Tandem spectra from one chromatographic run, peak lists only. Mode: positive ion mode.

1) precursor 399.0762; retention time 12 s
ProductMz & Relative \\
399.075 & 100 \\
250.938 & 63 \\
234.962 & 40 \\
232.926 & 33 \\
214.918 & 29 \\
337.104 & 26 \\
186.922 & 21 \\
388.921 & 19 \\
232.957 & 18 \\
371.084 & 16 \\

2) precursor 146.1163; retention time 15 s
ProductMz & Relative \\
146.115 & 100 \\
87.041 & 44 \\
130.046 & 5 \\
98.981 & 3 \\
84.075 & 2 \\
130.082 & 2 \\
130.024 & 2 \\
133.033 & 2 \\
105.015 & 2 \\
123.008 & 2 \\

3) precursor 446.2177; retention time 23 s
ProductMz & Relative \\
132.100 & 100 \\
86.092 & 13 \\
133.101 & 12 \\
149.059 & 5 \\

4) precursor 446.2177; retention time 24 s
ProductMz & Relative \\
132.099 & 100 \\
86.093 & 16 \\
149.059 & 10 \\
133.102 & 5 \\
234.082 & 4 \\
87.097 & 3 \\

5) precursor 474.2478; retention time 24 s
ProductMz & Relative \\
132.100 & 100 \\
86.093 & 25 \\
163.072 & 22 \\
261.106 & 13 \\
139.074 & 6 \\
233.081 & 5 \\
239.070 & 5 \\
262.131 & 5 \\
337.104 & 5 \\
214.067 & 5 \\

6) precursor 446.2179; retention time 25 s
ProductMz & Relative \\
132.101 & 100 \\
86.094 & 13 \\
133.104 & 10 \\
149.056 & 7 \\

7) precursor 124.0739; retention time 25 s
ProductMz & Relative \\
124.073 & 100 \\
95.048 & 5 \\
80.047 & 5 \\

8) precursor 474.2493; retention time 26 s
ProductMz & Relative \\
132.100 & 100 \\
163.073 & 20 \\
133.101 & 12 \\
86.095 & 11 \\
337.100 & 8 \\
329.024 & 8 \\
233.080 & 7 \\
299.067 & 7 \\
311.064 & 7 \\
292.144 & 6 \\

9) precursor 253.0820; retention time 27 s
ProductMz & Relative \\
253.084 & 100 \\
136.062 & 46 \\
235.075 & 21 \\
163.084 & 15 \\
236.053 & 12 \\
152.948 & 12 \\
139.051 & 11 \\
209.022 & 11 \\
166.129 & 9 \\
169.020 & 8 \\

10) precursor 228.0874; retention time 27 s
ProductMz & Relative \\
228.086 & 100 \\
149.057 & 73 \\
184.059 & 61 \\
167.064 & 46 \\
209.079 & 17 \\
197.047 & 15 \\
185.065 & 14 \\
191.060 & 11 \\
169.123 & 11 \\
144.052 & 10 \\

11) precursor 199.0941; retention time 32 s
ProductMz & Relative \\
199.091 & 100 \\
127.038 & 24 \\
152.040 & 21 \\
154.053 & 15 \\
176.974 & 14 \\
186.936 & 14 \\
166.055 & 13 \\
171.055 & 12 \\
178.877 & 12 \\
85.021 & 12 \\

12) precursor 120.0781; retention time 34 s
ProductMz & Relative \\
120.078 & 100 \\
93.068 & 11 \\
103.059 & 4 \\
77.032 & 3 \\

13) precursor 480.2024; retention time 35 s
ProductMz & Relative \\
166.085 & 100 \\
120.078 & 52 \\
167.084 & 24 \\
337.106 & 21 \\
149.054 & 13 \\
121.083 & 11 \\
148.075 & 7 \\
195.065 & 7 \\
355.031 & 7 \\
383.109 & 7 \\

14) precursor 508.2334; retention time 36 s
ProductMz & Relative \\
166.087 & 100 \\
337.107 & 33 \\
120.077 & 14 \\
242.137 & 8 \\
167.049 & 7 \\
345.124 & 7 \\
464.350 & 7 \\
132.057 & 7 \\
109.100 & 7 \\
149.062 & 7 \\

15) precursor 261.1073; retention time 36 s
ProductMz & Relative \\
196.067 & 100 \\
140.039 & 97 \\
181.082 & 90 \\
211.026 & 90 \\
93.066 & 84 \\
251.070 & 77 \\
209.088 & 74 \\
231.084 & 74 \\
114.049 & 71 \\
212.144 & 71 \\

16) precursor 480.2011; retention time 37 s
ProductMz & Relative \\
166.086 & 100 \\
120.078 & 47 \\
337.105 & 22 \\
167.088 & 13 \\
121.081 & 8 \\
223.094 & 7 \\
348.927 & 6 \\
275.046 & 5 \\
305.111 & 5 \\
160.065 & 4 \\

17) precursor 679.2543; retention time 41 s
ProductMz & Relative \\
365.138 & 100 \\
337.107 & 52 \\
338.110 & 32 \\
366.143 & 18 \\
490.967 & 7 \\
157.079 & 6 \\
129.050 & 6 \\
477.523 & 6 \\
205.094 & 5 \\
404.994 & 5 \\

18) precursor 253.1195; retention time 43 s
ProductMz & Relative \\
253.120 & 100 \\
140.053 & 11 \\
235.105 & 9 \\
237.171 & 6 \\
165.055 & 5 \\
119.073 & 5 \\
111.112 & 5 \\
167.066 & 5 \\
121.039 & 4 \\
147.000 & 4 \\

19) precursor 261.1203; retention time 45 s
ProductMz & Relative \\
216.123 & 100 \\
228.244 & 34 \\
99.038 & 33 \\
243.103 & 28 \\
217.142 & 27 \\
105.032 & 26 \\
234.056 & 25 \\
223.048 & 24 \\
144.101 & 23 \\
162.988 & 21 \\

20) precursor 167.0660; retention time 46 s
ProductMz & Relative \\
167.068 & 100 \\
143.996 & 32 \\
84.957 & 31 \\
120.081 & 25 \\
105.030 & 19 \\
109.062 & 13 \\
147.048 & 11 \\
154.064 & 11 \\
152.035 & 10 \\
142.966 & 10 \\

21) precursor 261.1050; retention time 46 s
ProductMz & Relative \\
242.102 & 100 \\
223.050 & 79 \\
148.062 & 63 \\
196.935 & 58 \\
200.104 & 58 \\
244.107 & 56 \\
215.057 & 54 \\
216.123 & 54 \\
243.135 & 54 \\
197.131 & 52 \\

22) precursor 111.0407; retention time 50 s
ProductMz & Relative \\
111.040 & 100 \\
96.035 & 11 \\
84.012 & 10 \\
96.527 & 9 \\

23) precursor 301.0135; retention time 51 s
ProductMz & Relative \\
221.058 & 100 \\
157.084 & 17 \\
223.054 & 15 \\
299.068 & 13 \\
186.087 & 12 \\
108.061 & 8 \\
222.063 & 8 \\
151.042 & 8 \\
159.079 & 8 \\
203.954 & 8 \\

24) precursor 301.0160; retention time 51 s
ProductMz & Relative \\
221.058 & 100 \\
186.090 & 15 \\
301.014 & 14 \\
223.055 & 13 \\
157.079 & 12 \\
185.081 & 9 \\
187.091 & 9 \\
283.000 & 6 \\
151.042 & 6 \\
183.065 & 5 \\

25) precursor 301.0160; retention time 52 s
ProductMz & Relative \\
221.060 & 100 \\
223.056 & 16 \\
185.082 & 15 \\
301.012 & 12 \\
186.089 & 11 \\
222.056 & 11 \\
204.031 & 5 \\
193.190 & 5 \\
163.067 & 4 \\
234.136 & 4 \\

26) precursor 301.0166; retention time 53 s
ProductMz & Relative \\
221.058 & 100 \\
186.088 & 13 \\
222.064 & 13 \\
301.018 & 10 \\
157.082 & 10 \\
223.061 & 8 \\
185.089 & 6 \\
299.173 & 4 \\
244.197 & 4 \\
206.028 & 4 \\

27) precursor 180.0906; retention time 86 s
ProductMz & Relative \\
171.085 & 100 \\
180.089 & 35 \\
125.093 & 12 \\
161.098 & 8 \\
159.029 & 8 \\
143.103 & 7 \\
105.026 & 7 \\
132.043 & 7 \\
166.025 & 7 \\
124.050 & 5 \\

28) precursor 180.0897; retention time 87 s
ProductMz & Relative \\
180.090 & 100 \\
171.087 & 78 \\
143.108 & 24 \\
146.053 & 13 \\
143.084 & 11 \\
163.088 & 10 \\
152.068 & 9 \\
162.075 & 9 \\
155.036 & 9 \\
125.092 & 7 \\

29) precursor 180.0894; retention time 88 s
ProductMz & Relative \\
171.085 & 100 \\
180.091 & 37 \\
141.897 & 8 \\
162.079 & 8 \\
152.951 & 8 \\
105.034 & 7 \\
137.024 & 7 \\
143.106 & 6 \\
127.050 & 6 \\
149.048 & 6 \\

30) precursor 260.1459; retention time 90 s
ProductMz & Relative \\
180.091 & 100 \\
171.085 & 46 \\
143.102 & 30 \\
132.099 & 12 \\
125.095 & 11 \\
243.035 & 10 \\
199.072 & 8 \\
172.092 & 7 \\
235.087 & 7 \\
162.061 & 7 \\

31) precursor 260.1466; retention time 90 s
ProductMz & Relative \\
180.090 & 100 \\
171.086 & 62 \\
143.106 & 32 \\
217.071 & 18 \\
125.097 & 13 \\
235.089 & 11 \\
199.062 & 8 \\
160.988 & 7 \\
187.064 & 7 \\
180.016 & 6 \\

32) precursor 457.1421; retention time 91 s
ProductMz & Relative \\
315.045 & 100 \\
297.036 & 38 \\
341.139 & 10 \\
366.148 & 10 \\
298.040 & 9 \\
298.135 & 9 \\
199.067 & 9 \\
263.128 & 9 \\
216.013 & 8 \\
181.049 & 8 \\

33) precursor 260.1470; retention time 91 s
ProductMz & Relative \\
180.089 & 100 \\
171.085 & 37 \\
143.106 & 24 \\
125.092 & 21 \\
217.075 & 18 \\
162.080 & 11 \\
132.103 & 6 \\
199.012 & 6 \\
244.116 & 6 \\
231.078 & 6 \\

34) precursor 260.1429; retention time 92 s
ProductMz & Relative \\
180.091 & 100 \\
143.103 & 35 \\
171.084 & 35 \\
172.085 & 20 \\
125.095 & 13 \\
201.065 & 12 \\
217.080 & 10 \\
85.060 & 9 \\
104.988 & 8 \\
162.078 & 8 \\

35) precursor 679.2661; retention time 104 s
ProductMz & Relative \\
365.136 & 100 \\
337.102 & 43 \\
366.144 & 28 \\
338.111 & 13 \\
621.069 & 4 \\
440.121 & 4 \\
496.997 & 4 \\
497.056 & 4 \\
568.937 & 4 \\
407.854 & 4 \\

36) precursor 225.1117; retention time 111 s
ProductMz & Relative \\
225.112 & 100 \\
192.053 & 12 \\
200.966 & 11 \\
152.987 & 10 \\
136.929 & 9 \\
207.142 & 9 \\
212.996 & 9 \\
205.081 & 8 \\
185.933 & 8 \\
208.099 & 7 \\

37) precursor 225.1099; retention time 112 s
ProductMz & Relative \\
225.109 & 100 \\
191.133 & 14 \\
146.023 & 11 \\
185.041 & 10 \\
215.032 & 10 \\
158.994 & 9 \\
189.063 & 9 \\
130.083 & 9 \\
177.056 & 9 \\
151.125 & 9 \\

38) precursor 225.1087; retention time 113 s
ProductMz & Relative \\
225.109 & 100 \\
223.092 & 12 \\
175.059 & 9 \\
208.066 & 8 \\
212.034 & 8 \\
189.126 & 8 \\
168.033 & 7 \\
161.129 & 7 \\
179.107 & 7 \\
194.122 & 7 \\

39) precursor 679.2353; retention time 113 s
ProductMz & Relative \\
365.138 & 100 \\
337.104 & 31 \\
366.138 & 26 \\
367.154 & 5 \\
257.143 & 4 \\
538.040 & 4 \\
507.072 & 4 \\
285.063 & 4 \\
337.143 & 4 \\
558.004 & 4 \\

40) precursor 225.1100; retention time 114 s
ProductMz & Relative \\
225.109 & 100 \\
157.052 & 10 \\
183.101 & 8 \\
109.094 & 8 \\
155.070 & 8 \\
113.058 & 8 \\
179.107 & 8 \\
194.037 & 7 \\
97.034 & 7 \\
199.094 & 7 \\

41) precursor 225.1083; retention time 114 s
ProductMz & Relative \\
225.112 & 100 \\
206.082 & 7 \\
199.105 & 6 \\
158.045 & 6 \\
201.013 & 6 \\
207.097 & 6 \\
106.034 & 6 \\
181.038 & 6 \\
139.108 & 5 \\
131.003 & 5 \\

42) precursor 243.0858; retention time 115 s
ProductMz & Relative \\
243.088 & 100 \\
155.069 & 73 \\
193.050 & 63 \\
181.048 & 51 \\
225.076 & 36 \\
197.082 & 35 \\
207.065 & 27 \\
195.063 & 23 \\
140.046 & 23 \\
173.080 & 18 \\

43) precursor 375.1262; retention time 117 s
ProductMz & Relative \\
375.127 & 100 \\
149.057 & 13 \\
329.105 & 4 \\
313.129 & 2 \\
329.054 & 2 \\
331.062 & 2 \\
280.098 & 2 \\
195.106 & 2 \\
265.073 & 1 \\
312.200 & 1 \\

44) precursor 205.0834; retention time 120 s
ProductMz & Relative \\
147.032 & 100 \\
175.067 & 67 \\
143.051 & 65 \\
116.980 & 61 \\
163.937 & 54 \\
136.987 & 50 \\
140.081 & 50 \\
184.971 & 48 \\
144.979 & 43 \\
127.073 & 41 \\

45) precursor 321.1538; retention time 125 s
ProductMz & Relative \\
321.153 & 100 \\
303.143 & 71 \\
319.135 & 14 \\
159.993 & 5 \\
173.038 & 4 \\
155.062 & 4 \\
257.089 & 4 \\
139.075 & 4 \\
150.058 & 4 \\
199.108 & 4 \\

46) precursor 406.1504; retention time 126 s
ProductMz & Relative \\
303.086 & 100 \\
304.090 & 12 \\
104.068 & 11 \\
151.037 & 11 \\
139.037 & 5 \\
305.092 & 4 \\
406.152 & 4 \\

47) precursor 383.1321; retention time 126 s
ProductMz & Relative \\
383.133 & 100 \\
223.095 & 39 \\
183.098 & 13 \\
222.077 & 7 \\
321.083 & 7 \\
381.151 & 6 \\
221.083 & 6 \\
381.096 & 5 \\
337.070 & 5 \\
225.104 & 5 \\

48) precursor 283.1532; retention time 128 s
ProductMz & Relative \\
281.115 & 100 \\
223.091 & 95 \\
250.115 & 83 \\
200.082 & 76 \\
166.088 & 74 \\
176.103 & 71 \\
225.070 & 69 \\
108.073 & 67 \\
187.117 & 67 \\
137.128 & 62 \\

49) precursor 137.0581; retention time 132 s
ProductMz & Relative \\
137.058 & 100 \\
122.030 & 18 \\
94.039 & 7 \\
110.099 & 7 \\
133.988 & 6 \\

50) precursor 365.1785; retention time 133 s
ProductMz & Relative \\
365.179 & 100 \\
347.171 & 12 \\
181.051 & 6 \\
324.211 & 5 \\
313.104 & 3 \\
347.229 & 3 \\
348.176 & 3 \\
167.060 & 3 \\
206.067 & 3 \\
243.117 & 3 \\

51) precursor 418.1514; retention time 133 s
ProductMz & Relative \\
303.086 & 100 \\
304.093 & 15 \\
151.037 & 13 \\
116.070 & 9 \\
416.148 & 7 \\
233.077 & 6 \\
261.110 & 5 \\
183.066 & 4 \\
153.052 & 4 \\
384.207 & 3 \\

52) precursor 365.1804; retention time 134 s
ProductMz & Relative \\
365.178 & 100 \\
347.167 & 60 \\
185.080 & 6 \\
265.176 & 5 \\
348.167 & 5 \\
186.084 & 4 \\
289.092 & 4 \\
262.146 & 3 \\
307.684 & 3 \\
182.059 & 3 \\

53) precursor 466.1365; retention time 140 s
ProductMz & Relative \\
251.128 & 100 \\
181.048 & 31 \\
466.132 & 26 \\
252.130 & 24 \\
268.084 & 20 \\
250.071 & 16 \\
253.108 & 13 \\
127.047 & 8 \\
106.025 & 8 \\
303.157 & 8 \\

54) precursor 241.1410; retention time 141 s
ProductMz & Relative \\
241.140 & 100 \\
126.054 & 18 \\
223.132 & 8 \\
196.103 & 5 \\
221.090 & 3 \\
223.108 & 3 \\
181.136 & 3 \\
181.053 & 3 \\
139.075 & 3 \\
163.109 & 3 \\

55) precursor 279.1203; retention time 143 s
ProductMz & Relative \\
279.121 & 100 \\
139.049 & 46 \\
263.138 & 12 \\
216.122 & 11 \\
211.049 & 10 \\
123.079 & 9 \\
187.095 & 9 \\
151.059 & 8 \\
233.055 & 8 \\
166.094 & 7 \\

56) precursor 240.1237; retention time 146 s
ProductMz & Relative \\
240.123 & 100 \\
163.075 & 14 \\
126.052 & 7 \\
105.032 & 5 \\
191.066 & 5 \\
216.043 & 4 \\
205.129 & 4 \\
127.014 & 4 \\
99.078 & 3 \\
221.062 & 3 \\

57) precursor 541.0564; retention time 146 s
ProductMz & Relative \\
271.033 & 100 \\
283.154 & 73 \\
479.246 & 53 \\
281.137 & 33 \\
156.011 & 27 \\
181.052 & 20 \\
272.037 & 17 \\
337.109 & 11 \\
273.027 & 9 \\
284.152 & 9 \\

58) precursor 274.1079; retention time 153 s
ProductMz & Relative \\
274.108 & 100 \\
126.052 & 19 \\
131.047 & 11 \\
133.096 & 6 \\
132.093 & 4 \\
225.059 & 4 \\
129.054 & 4 \\
130.075 & 3 \\
193.137 & 3 \\
127.114 & 3 \\

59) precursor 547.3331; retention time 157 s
ProductMz & Relative \\
547.338 & 100 \\
133.085 & 80 \\
89.056 & 77 \\
545.207 & 58 \\
337.107 & 55 \\
177.114 & 50 \\
287.020 & 39 \\
221.139 & 24 \\
285.025 & 16 \\
134.086 & 16 \\

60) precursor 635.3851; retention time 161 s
ProductMz & Relative \\
133.083 & 100 \\
635.390 & 82 \\
89.056 & 62 \\
177.112 & 54 \\
323.147 & 31 \\
131.069 & 21 \\
353.216 & 20 \\
221.141 & 17 \\
295.162 & 16 \\
353.168 & 15 \\

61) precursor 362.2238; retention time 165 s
ProductMz & Relative \\
133.084 & 100 \\
89.055 & 40 \\
177.108 & 25 \\
155.100 & 22 \\
124.079 & 21 \\
239.155 & 16 \\
80.050 & 15 \\
87.040 & 13 \\
142.092 & 13 \\
167.076 & 13 \\

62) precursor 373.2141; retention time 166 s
ProductMz & Relative \\
144.076 & 100 \\
133.085 & 99 \\
188.102 & 96 \\
166.088 & 88 \\
89.056 & 84 \\
177.113 & 78 \\
232.129 & 46 \\
149.057 & 41 \\
124.075 & 30 \\
109.098 & 25 \\

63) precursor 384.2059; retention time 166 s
ProductMz & Relative \\
384.205 & 100 \\
382.200 & 7 \\
381.702 & 5 \\
280.157 & 5 \\
133.085 & 4 \\
185.112 & 3 \\
223.132 & 3 \\
177.113 & 3 \\
227.170 & 2 \\
144.073 & 2 \\

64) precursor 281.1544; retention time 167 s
ProductMz & Relative \\
107.046 & 100 \\
133.064 & 59 \\
268.098 & 38 \\
147.076 & 34 \\
187.110 & 27 \\
188.117 & 16 \\
121.064 & 13 \\
99.042 & 12 \\
161.094 & 12 \\
263.080 & 7 \\

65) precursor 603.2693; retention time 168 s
ProductMz & Relative \\
415.165 & 100 \\
416.168 & 24 \\
263.081 & 14 \\
245.070 & 11 \\
227.059 & 6 \\
433.173 & 4 \\
417.171 & 3 \\

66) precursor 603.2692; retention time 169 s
ProductMz & Relative \\
415.165 & 100 \\
416.170 & 23 \\
245.070 & 12 \\
263.082 & 11 \\
291.119 & 5 \\
227.060 & 5 \\
264.086 & 4 \\
419.157 & 4 \\
365.132 & 3 \\
433.174 & 3 \\

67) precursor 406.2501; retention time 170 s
ProductMz & Relative \\
133.083 & 100 \\
177.111 & 47 \\
89.057 & 46 \\
199.125 & 35 \\
390.191 & 18 \\
124.085 & 16 \\
404.228 & 15 \\
391.228 & 15 \\
187.106 & 15 \\
395.235 & 15 \\

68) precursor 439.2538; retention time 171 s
ProductMz & Relative \\
89.057 & 100 \\
144.076 & 89 \\
166.089 & 82 \\
133.083 & 65 \\
188.105 & 56 \\
437.252 & 49 \\
210.117 & 47 \\
177.112 & 37 \\
221.141 & 33 \\
437.214 & 31 \\

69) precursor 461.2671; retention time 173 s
ProductMz & Relative \\
89.056 & 100 \\
133.084 & 68 \\
166.090 & 50 \\
177.113 & 49 \\
144.072 & 42 \\
155.102 & 34 \\
232.130 & 31 \\
188.104 & 30 \\
254.143 & 25 \\
210.117 & 24 \\

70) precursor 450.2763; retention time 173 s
ProductMz & Relative \\
177.111 & 100 \\
133.084 & 74 \\
89.056 & 63 \\
221.139 & 39 \\
102.064 & 35 \\
124.079 & 34 \\
199.129 & 29 \\
146.095 & 28 \\
155.098 & 19 \\
265.140 & 12 \\

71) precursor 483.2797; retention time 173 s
ProductMz & Relative \\
89.056 & 100 \\
133.084 & 94 \\
177.110 & 81 \\
166.087 & 45 \\
144.078 & 40 \\
210.117 & 33 \\
221.140 & 32 \\
188.103 & 32 \\
481.264 & 24 \\
87.041 & 14 \\

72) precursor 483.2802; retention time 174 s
ProductMz & Relative \\
89.056 & 100 \\
166.091 & 99 \\
133.083 & 81 \\
188.104 & 70 \\
177.114 & 68 \\
210.116 & 65 \\
481.254 & 56 \\
483.282 & 39 \\
254.149 & 36 \\
144.076 & 33 \\

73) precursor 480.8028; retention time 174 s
ProductMz & Relative \\
479.260 & 100 \\
133.085 & 89 \\
177.111 & 54 \\
188.107 & 48 \\
221.139 & 45 \\
89.057 & 34 \\
166.087 & 31 \\
144.075 & 28 \\
479.206 & 26 \\
280.139 & 24 \\

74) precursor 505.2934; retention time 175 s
ProductMz & Relative \\
133.085 & 100 \\
295.049 & 99 \\
166.088 & 79 \\
313.060 & 70 \\
144.077 & 47 \\
89.056 & 43 \\
188.105 & 42 \\
296.050 & 39 \\
267.054 & 37 \\
293.134 & 32 \\

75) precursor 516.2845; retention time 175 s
ProductMz & Relative \\
516.283 & 100 \\
211.168 & 9 \\
307.154 & 7 \\
513.277 & 6 \\
513.777 & 6 \\
305.137 & 5 \\
133.084 & 4 \\
233.080 & 4 \\
89.055 & 4 \\
309.128 & 4 \\

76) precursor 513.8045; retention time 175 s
ProductMz & Relative \\
233.080 & 100 \\
512.246 & 82 \\
166.088 & 79 \\
133.082 & 72 \\
181.041 & 57 \\
144.076 & 44 \\
89.056 & 43 \\
177.113 & 42 \\
307.151 & 38 \\
505.297 & 36 \\

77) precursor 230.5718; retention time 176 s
ProductMz & Relative \\
105.030 & 100 \\
197.012 & 35 \\
149.057 & 30 \\
179.002 & 30 \\
215.023 & 30 \\
150.061 & 25 \\
207.054 & 24 \\
163.027 & 17 \\
106.033 & 14 \\
225.068 & 12 \\

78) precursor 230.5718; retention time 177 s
ProductMz & Relative \\
105.030 & 100 \\
197.011 & 37 \\
179.000 & 37 \\
215.022 & 34 \\
149.058 & 26 \\
207.053 & 15 \\
163.024 & 15 \\
150.062 & 14 \\
160.990 & 14 \\
225.064 & 11 \\

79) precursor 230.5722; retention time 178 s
ProductMz & Relative \\
105.031 & 100 \\
215.022 & 43 \\
149.057 & 36 \\
197.013 & 31 \\
163.026 & 26 \\
179.003 & 14 \\
207.053 & 14 \\
150.059 & 14 \\
106.036 & 12 \\
160.992 & 12 \\

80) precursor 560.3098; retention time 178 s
ProductMz & Relative \\
560.311 & 100 \\
351.177 & 12 \\
557.297 & 10 \\
166.088 & 6 \\
133.083 & 6 \\
144.075 & 5 \\
557.802 & 5 \\
558.302 & 5 \\
349.167 & 5 \\
89.056 & 5 \\

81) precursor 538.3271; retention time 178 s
ProductMz & Relative \\
133.084 & 100 \\
89.056 & 65 \\
177.113 & 64 \\
155.101 & 25 \\
221.139 & 23 \\
178.114 & 18 \\
199.121 & 17 \\
536.292 & 14 \\
102.065 & 14 \\
230.069 & 14 \\

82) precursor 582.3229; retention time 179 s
ProductMz & Relative \\
582.323 & 100 \\
579.315 & 7 \\
579.845 & 7 \\
580.344 & 6 \\
268.081 & 6 \\
579.813 & 6 \\
580.315 & 5 \\
177.111 & 5 \\
89.056 & 4 \\
181.050 & 4 \\

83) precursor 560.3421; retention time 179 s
ProductMz & Relative \\
133.084 & 100 \\
177.111 & 70 \\
89.056 & 55 \\
337.106 & 48 \\
221.139 & 45 \\
351.176 & 41 \\
243.150 & 34 \\
199.123 & 29 \\
349.163 & 24 \\
155.096 & 20 \\

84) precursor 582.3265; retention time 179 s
ProductMz & Relative \\
582.323 & 100 \\
133.084 & 22 \\
89.056 & 18 \\
177.111 & 16 \\
221.139 & 13 \\
199.122 & 9 \\
579.313 & 8 \\
155.098 & 8 \\
268.080 & 8 \\
580.337 & 6 \\

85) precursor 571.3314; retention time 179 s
ProductMz & Relative \\
365.137 & 100 \\
133.084 & 55 \\
177.112 & 38 \\
89.057 & 34 \\
144.077 & 34 \\
569.332 & 29 \\
188.101 & 25 \\
166.088 & 24 \\
254.146 & 24 \\
568.300 & 23 \\

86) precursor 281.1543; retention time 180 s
ProductMz & Relative \\
107.047 & 100 \\
187.111 & 93 \\
147.078 & 78 \\
133.062 & 67 \\
262.142 & 32 \\
161.093 & 30 \\
188.115 & 20 \\
175.074 & 12 \\
178.064 & 10 \\
123.077 & 9 \\

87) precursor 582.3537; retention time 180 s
ProductMz & Relative \\
133.084 & 100 \\
177.111 & 81 \\
268.081 & 79 \\
89.056 & 75 \\
221.140 & 42 \\
199.125 & 38 \\
579.314 & 35 \\
337.106 & 33 \\
579.347 & 32 \\
124.077 & 27 \\

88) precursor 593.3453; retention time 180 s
ProductMz & Relative \\
133.082 & 100 \\
188.099 & 58 \\
177.116 & 52 \\
277.104 & 49 \\
166.088 & 45 \\
210.120 & 43 \\
144.077 & 38 \\
276.154 & 37 \\
335.184 & 35 \\
89.054 & 32 \\

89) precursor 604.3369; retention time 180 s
ProductMz & Relative \\
604.337 & 100 \\
133.084 & 27 \\
177.111 & 27 \\
89.055 & 24 \\
221.137 & 14 \\
199.128 & 8 \\
243.148 & 8 \\
155.098 & 7 \\
602.365 & 6 \\
601.866 & 6 \\

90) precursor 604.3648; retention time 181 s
ProductMz & Relative \\
133.084 & 100 \\
89.056 & 42 \\
277.106 & 39 \\
221.140 & 39 \\
351.178 & 39 \\
351.218 & 32 \\
177.114 & 29 \\
243.150 & 27 \\
365.138 & 27 \\
601.856 & 23 \\

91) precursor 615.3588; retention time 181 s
ProductMz & Relative \\
133.084 & 100 \\
417.152 & 70 \\
612.334 & 54 \\
188.100 & 54 \\
283.164 & 50 \\
166.088 & 48 \\
613.356 & 46 \\
277.101 & 43 \\
611.823 & 41 \\
177.107 & 40 \\

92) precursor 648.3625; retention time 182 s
ProductMz & Relative \\
648.361 & 100 \\
337.105 & 34 \\
177.111 & 15 \\
645.880 & 14 \\
646.383 & 12 \\
89.056 & 10 \\
645.355 & 8 \\
637.870 & 7 \\
221.146 & 6 \\
443.196 & 5 \\

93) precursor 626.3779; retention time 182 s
ProductMz & Relative \\
623.031 & 100 \\
624.037 & 28 \\
177.112 & 11 \\
89.056 & 10 \\
221.135 & 6 \\
541.013 & 6 \\
133.085 & 5 \\
623.860 & 5 \\
622.031 & 5 \\
155.097 & 5 \\

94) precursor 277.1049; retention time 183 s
ProductMz & Relative \\
277.106 & 100 \\
260.126 & 5 \\
181.089 & 3 \\
124.078 & 3 \\
145.102 & 3 \\
235.078 & 2 \\
240.087 & 2 \\
140.076 & 2 \\
155.105 & 2 \\
231.027 & 2 \\

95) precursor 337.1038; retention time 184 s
ProductMz & Relative \\
337.105 & 100 \\
335.186 & 13 \\
165.086 & 2 \\
230.085 & 2 \\
319.149 & 2 \\
237.103 & 1 \\
247.099 & 1 \\
155.105 & 1 \\
93.072 & 1 \\
198.019 & 1 \\

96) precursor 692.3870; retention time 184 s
ProductMz & Relative \\
692.387 & 100 \\
133.085 & 14 \\
689.911 & 14 \\
690.411 & 9 \\
351.177 & 9 \\
681.396 & 9 \\
367.218 & 7 \\
383.201 & 7 \\
351.211 & 7 \\
481.304 & 6 \\

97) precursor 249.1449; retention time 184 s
ProductMz & Relative \\
249.145 & 100 \\
238.095 & 8 \\
205.119 & 6 \\
200.887 & 5 \\
84.087 & 4 \\
193.163 & 4 \\
231.068 & 4 \\
219.030 & 4 \\
147.118 & 3 \\
147.089 & 3 \\

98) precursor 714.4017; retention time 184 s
ProductMz & Relative \\
714.397 & 100 \\
711.917 & 30 \\
166.089 & 14 \\
89.056 & 14 \\
712.431 & 10 \\
265.145 & 9 \\
167.108 & 9 \\
81.029 & 9 \\
703.421 & 8 \\
349.203 & 8 \\

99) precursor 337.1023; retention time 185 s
ProductMz & Relative \\
337.105 & 100 \\
335.184 & 22 \\
262.103 & 2 \\
289.122 & 2 \\
193.107 & 1 \\
293.093 & 1 \\
165.129 & 1 \\
234.187 & 1 \\
276.189 & 1 \\
326.170 & 1 \\

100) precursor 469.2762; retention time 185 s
ProductMz & Relative \\
467.257 & 100 \\
261.107 & 27 \\
133.087 & 26 \\
89.056 & 23 \\
144.075 & 17 \\
177.113 & 16 \\
251.088 & 13 \\
124.081 & 11 \\
221.133 & 11 \\
102.063 & 10 \\

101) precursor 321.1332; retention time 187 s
ProductMz & Relative \\
321.132 & 100 \\
319.197 & 15 \\
110.057 & 12 \\
319.116 & 10 \\
140.080 & 8 \\
221.149 & 8 \\
95.074 & 8 \\
189.101 & 7 \\
257.135 & 7 \\
188.006 & 6 \\

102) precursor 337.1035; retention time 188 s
ProductMz & Relative \\
337.105 & 100 \\
335.182 & 14 \\
335.218 & 2 \\
251.247 & 1 \\
229.070 & 1 \\
291.149 & 1 \\
321.204 & 1 \\
227.751 & 1 \\
150.056 & 1 \\
170.055 & 1 \\

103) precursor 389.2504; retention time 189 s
ProductMz & Relative \\
389.253 & 100 \\
387.225 & 5 \\
191.072 & 4 \\
337.116 & 4 \\
333.168 & 4 \\
191.103 & 3 \\
351.127 & 3 \\
233.076 & 3 \\
221.048 & 3 \\
202.069 & 3 \\

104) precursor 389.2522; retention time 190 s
ProductMz & Relative \\
389.251 & 100 \\
352.246 & 4 \\
387.194 & 3 \\
369.267 & 3 \\
338.117 & 3 \\
125.094 & 3 \\
284.137 & 3 \\
387.142 & 3 \\
255.085 & 2 \\
333.179 & 2 \\

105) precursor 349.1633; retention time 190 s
ProductMz & Relative \\
349.164 & 100 \\
347.182 & 5 \\
207.097 & 3 \\
233.075 & 3 \\
249.143 & 2 \\
225.167 & 2 \\
305.170 & 2 \\
183.107 & 2 \\
99.040 & 2 \\
347.143 & 2 \\

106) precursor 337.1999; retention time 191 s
ProductMz & Relative \\
337.199 & 100 \\
335.185 & 15 \\
306.200 & 2 \\
335.109 & 2 \\
293.162 & 2 \\
127.109 & 1 \\
111.047 & 1 \\
121.109 & 1 \\
201.123 & 1 \\
317.224 & 1 \\

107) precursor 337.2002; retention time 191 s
ProductMz & Relative \\
337.199 & 100 \\
335.183 & 30 \\
335.148 & 7 \\
163.074 & 2 \\
147.080 & 2 \\
151.110 & 2 \\
307.679 & 2 \\
277.085 & 2 \\
261.151 & 2 \\
276.111 & 2 \\

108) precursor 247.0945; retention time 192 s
ProductMz & Relative \\
247.094 & 100 \\
187.044 & 10 \\
203.079 & 10 \\
220.983 & 10 \\
236.135 & 10 \\
220.086 & 9 \\
235.115 & 9 \\
186.112 & 8 \\
210.149 & 8 \\
128.027 & 8 \\

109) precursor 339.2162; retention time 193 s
ProductMz & Relative \\
337.106 & 100 \\
337.197 & 36 \\
339.215 & 18 \\
177.060 & 3 \\

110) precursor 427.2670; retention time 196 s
ProductMz & Relative \\
427.268 & 100 \\
425.218 & 17 \\
425.257 & 7 \\
425.177 & 2 \\
151.075 & 2 \\
409.250 & 2 \\
351.214 & 2 \\
367.186 & 2 \\
251.126 & 2 \\
193.121 & 2 \\

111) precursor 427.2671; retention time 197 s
ProductMz & Relative \\
427.269 & 100 \\
425.250 & 16 \\
351.214 & 8 \\
407.208 & 6 \\
390.216 & 5 \\
155.103 & 5 \\
267.157 & 4 \\
425.300 & 4 \\
253.200 & 4 \\
207.102 & 4 \\

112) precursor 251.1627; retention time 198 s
ProductMz & Relative \\
251.160 & 100 \\
206.088 & 5 \\
206.127 & 4 \\
167.033 & 4 \\
233.152 & 3 \\
151.113 & 3 \\
238.093 & 3 \\
189.038 & 3 \\
232.075 & 3 \\
93.067 & 3 \\

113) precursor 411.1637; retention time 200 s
ProductMz & Relative \\
411.167 & 100 \\
409.260 & 70 \\
351.140 & 41 \\
409.223 & 23 \\
149.094 & 12 \\
125.091 & 9 \\
291.118 & 9 \\
149.057 & 8 \\
237.152 & 7 \\
99.043 & 6 \\

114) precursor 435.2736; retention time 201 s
ProductMz & Relative \\
435.270 & 100 \\
433.255 & 17 \\
433.221 & 13 \\
191.104 & 5 \\
227.128 & 3 \\
135.115 & 3 \\
417.219 & 2 \\
401.225 & 2 \\
193.125 & 2 \\
231.135 & 2 \\

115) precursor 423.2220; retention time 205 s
ProductMz & Relative \\
258.102 & 100 \\
304.163 & 66 \\
295.155 & 16 \\
421.253 & 12 \\
399.110 & 11 \\
369.193 & 8 \\
421.221 & 8 \\
197.081 & 8 \\
295.083 & 7 \\
233.091 & 6 \\

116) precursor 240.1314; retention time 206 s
ProductMz & Relative \\
163.074 & 100 \\
105.031 & 20 \\
117.089 & 11 \\
164.077 & 7 \\

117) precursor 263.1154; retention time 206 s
ProductMz & Relative \\
261.110 & 100 \\
263.115 & 29 \\

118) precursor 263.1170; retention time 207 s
ProductMz & Relative \\
261.110 & 100 \\
263.116 & 32 \\

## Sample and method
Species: Homo sapiens
MS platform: maXis
Material: skin
Clinical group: healthy
Project: DrugMetabolism
Accession: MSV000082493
